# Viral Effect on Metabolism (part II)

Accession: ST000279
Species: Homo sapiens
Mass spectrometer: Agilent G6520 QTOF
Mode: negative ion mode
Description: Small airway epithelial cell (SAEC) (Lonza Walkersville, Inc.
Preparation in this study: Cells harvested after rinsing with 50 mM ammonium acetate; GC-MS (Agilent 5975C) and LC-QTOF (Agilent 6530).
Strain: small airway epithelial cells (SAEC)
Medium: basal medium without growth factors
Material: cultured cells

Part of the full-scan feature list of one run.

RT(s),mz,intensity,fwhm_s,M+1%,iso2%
456,285.265,8.0e2,52,-,-
457,997.019,8.8e2,11,-,-
457,112.988,8.0e2,12,-,-
458,392.287,1.9e3,16,-,-
458,257.240,1.1e3,13,-,-
459,744.959,1.2e3,9,-,-
459,174.958,9.3e2,39,-,-
459,580.961,7.9e2,91,55,-
460,307.015,8.7e2,13,-,-
461,176.980,1.2e3,9,-,-
461,194.056,1.1e3,56,-,-
462,261.054,1.7e3,26,-,-
462,132.996,1.0e3,61,-,-
462,127.002,8.7e2,39,-,-
463,286.101,1.8e3,151,-,-
463,257.047,9.4e2,15,-,-
464,269.046,1.1e3,14,-,-
464,187.100,1.0e3,14,-,-
465,269.042,1.5e3,17,-,-
466,365.108,9.6e2,7,-,-
467,433.292,1.2e3,61,42,-
468,474.970,1.0e3,21,-,-
468,187.097,9.8e2,7,-,-
468,234.046,8.7e2,10,-,-
469,119.135,1.1e3,9,-,-
469,265.024,9.9e2,11,-,-
469,287.100,9.2e2,8,-,-
469,217.019,8.4e2,13,-,-
471,211.064,1.6e3,79,-,-
471,212.076,8.1e2,13,-,-
472,204.913,1.4e3,61,-,-
472,117.001,8.0e2,17,-,-
472,186.975,7.9e2,49,-,-
473,225.080,2.0e3,119,-,-
474,194.938,1.4e3,8,-,-
475,134.973,1.0e3,49,-,-
475,352.855,9.7e2,31,-,-
475,156.987,8.1e2,31,-,-
475,234.050,7.9e2,11,-,-
476,263.044,1.5e3,23,-,-
477,174.956,1.0e3,38,-,-
478,274.055,2.1e3,11,-,-
478,212.073,9.5e2,6,-,-
478,294.985,8.4e2,9,-,-
479,394.975,1.7e3,142,-,-
479,257.045,1.4e3,66,-,-
479,307.011,8.0e2,8,-,-
480,215.038,1.2e3,41,-,-
481,345.089,1.2e3,31,-,-
481,271.016,8.7e2,11,-,-
481,258.924,8.5e2,9,-,-
482,344.988,1.2e3,9,-,-
483,119.135,1.2e3,18,-,-
483,881.012,1.1e3,13,-,-
483,448.262,9.2e2,20,-,-
484,165.022,1.1e3,35,-,-
485,194.939,1.2e3,8,-,-
485,351.096,1.1e3,9,-,-
485,155.947,9.0e2,33,-,-
485,244.984,8.7e2,35,-,-
485,263.101,8.6e2,23,-,-
485,312.985,8.2e2,21,-,-
486,194.987,1.1e3,6,-,-
486,276.048,9.5e2,13,-,-
488,311.169,1.1e3,13,-,-
488,192.069,1.1e3,29,-,-
488,305.027,9.0e2,8,-,-
489,433.296,1.1e3,14,-,-
489,269.044,1.1e3,38,-,-
489,194.056,1.0e3,36,-,-
490,269.246,1.2e3,71,-,-
490,325.183,1.1e3,134,-,-
490,607.383,8.1e2,10,-,-
491,341.028,8.4e2,33,-,-
492,239.055,1.7e3,72,-,-
492,311.165,1.1e3,8,-,-
492,116.998,9.1e2,28,-,-
492,194.935,8.8e2,9,-,-
493,416.267,1.1e3,151,-,-
494,265.147,1.1e3,99,-,-
494,217.023,1.1e3,8,-,-
494,254.136,9.3e2,11,-,-
494,351.093,8.9e2,16,-,-
495,241.072,1.2e3,46,-,-
496,325.020,2.0e3,81,-,-
496,380.975,1.9e3,254,-,-
496,344.988,1.3e3,8,-,-
496,265.029,8.9e2,7,-,-
497,881.019,1.1e3,11,-,-
497,156.951,1.1e3,70,-,-
499,430.973,1.8e3,186,-,-
499,205.054,1.4e3,44,-,-
499,194.996,1.2e3,9,-,-
499,173.960,1.2e3,10,-,-
501,365.264,1.4e3,174,-,-
501,344.981,1.4e3,11,-,-
501,248.051,1.2e3,35,-,-
501,183.008,1.1e3,33,-,-
501,165.022,1.0e3,31,-,-
501,223.078,8.8e2,18,-,-
